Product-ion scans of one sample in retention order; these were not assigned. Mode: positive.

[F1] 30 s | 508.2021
strong (>30%): 166.087 120.081
medium (5-30%): 167.090 121.084 145.049 149.059
weak (<5%): 131.049 127.039 85.029 163.059

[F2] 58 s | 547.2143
strong (>30%): 188.070
medium (5-30%): 205.097 189.073 146.060 365.107 159.093
weak (<5%): 132.081 190.075 144.079 206.103

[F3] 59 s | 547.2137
strong (>30%): 188.071
medium (5-30%): 205.097 146.060 189.072 365.106
weak (<5%): 206.097 159.091 265.047

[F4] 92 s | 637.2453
strong (>30%): 295.129 166.086
medium (5-30%): 120.080 296.131 278.102 232.099 147.044 167.088
weak (<5%): 130.048 186.092 279.101

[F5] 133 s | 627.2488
strong (>30%): 195.088
medium (5-30%): 624.033 196.089
weak (<5%): 625.035 560.015

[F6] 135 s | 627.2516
strong (>30%): 195.088
medium (5-30%): 624.032 196.091
weak (<5%): 625.038 138.065 560.021 542.012

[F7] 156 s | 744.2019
strong (>30%): 147.044 279.050 402.083
medium (5-30%): 403.090 280.051
weak (<5%): 148.045 401.101

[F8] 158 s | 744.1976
strong (>30%): 147.044 279.051 402.081
medium (5-30%): 148.049 280.054 403.087
weak (<5%): 404.091

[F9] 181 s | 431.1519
strong (>30%): 431.153
medium (5-30%): 369.153 371.134 287.111 371.166
weak (<5%): 372.128 86.098 145.050 413.143 397.219 123.045 373.147

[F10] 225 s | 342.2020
strong (>30%): 163.039 238.121
medium (5-30%): 135.043 280.144 145.028 147.046 284.129 301.151 251.122 281.144 119.049 136.076 164.044 192.105
weak (<5%): 210.128 239.124 162.078 120.083 164.075 117.035 256.124 86.097

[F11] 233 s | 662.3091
strong (>30%): 367.212 349.201 313.180 285.185 331.191 267.174
medium (5-30%): 303.196 368.215 350.204 314.183 137.097 257.189 332.195 275.199 195.102 167.070 286.190 268.179 321.206 245.153 295.169 369.220
weak (<5%): 139.076 147.117 239.180 165.093 249.162 301.180

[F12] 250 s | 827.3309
strong (>30%): 827.331
weak (<5%): 251.091 350.146 461.128 145.050 97.030 127.039 147.046 205.051 207.063 711.346

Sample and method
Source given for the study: food metagenome
Mass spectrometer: maXis
Method: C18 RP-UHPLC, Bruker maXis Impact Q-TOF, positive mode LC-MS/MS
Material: food and beverage
Extract: ethanol
Project: Global Foodomics dataset 3500
Tags: food
